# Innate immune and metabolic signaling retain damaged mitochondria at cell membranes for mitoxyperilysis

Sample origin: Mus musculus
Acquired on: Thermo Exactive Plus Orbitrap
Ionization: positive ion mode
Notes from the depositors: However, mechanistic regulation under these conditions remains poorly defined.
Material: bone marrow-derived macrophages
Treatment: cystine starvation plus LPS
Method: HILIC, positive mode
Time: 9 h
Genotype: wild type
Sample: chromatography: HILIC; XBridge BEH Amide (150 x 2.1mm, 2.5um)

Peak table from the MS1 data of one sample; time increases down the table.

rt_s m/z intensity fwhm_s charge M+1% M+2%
2533 227.2001 2.3e5 15 - - -
2533 292.1899 1.9e5 10 - - -
2533 144.1382 1.9e5 12 - - -
2533 457.3028 1.8e5 10 - - -
2535 149.0232 2.4e6 12 1 8 -
2535 279.1583 8.7e5 12 1 14 -
2535 158.1538 5.3e5 10 - - -
2535 324.2159 3.3e5 12 - - -
2535 304.2473 2.5e5 15 - - -
2535 172.1694 1.9e5 7 - - -
2535 364.3410 1.8e5 12 - - -
2535 287.2209 1.8e5 10 - - -
2538 219.0470 7.7e5 12 1 10 -
2538 290.2681 6.4e5 12 - - -
2538 208.1693 4.0e5 12 - - -
2538 236.0734 3.1e5 15 - - -
2538 205.0856 3.0e5 15 - - -
2538 328.2656 2.1e5 17 - - -
2540 288.2524 2.7e5 15 - - -
2545 239.0809 2.4e5 7 - - -
2547 115.1229 4.0e5 124 - - -
2557 125.1072 1.3e6 20 1 7 -
2557 124.0868 2.6e5 10 - - -
2562 72.0807 5.1e5 139 - - -
2562 338.3407 1.9e5 27 1 26 -
2569 790.5561 1.8e5 112 1 50 -
2572 170.1285 1.3e6 122 - - -
2574 238.1907 6.0e5 12 1 10 -
2574 210.1597 4.4e5 24 - - -
2574 184.1442 3.8e5 132 1 11 -
2579 584.9315 2.7e6 7 - - -
2579 154.9772 2.0e6 12 - - -
2579 144.9820 1.7e6 10 - - -
2579 159.9700 1.6e6 10 - - -
2579 200.9964 1.3e6 10 - - -
2579 564.9263 1.3e6 7 - - -
2579 175.9850 1.0e6 10 - - -
2579 146.9802 7.5e5 10 - - -
2579 139.9878 7.4e5 12 - - -
2579 527.8941 6.5e5 27 1 21 -
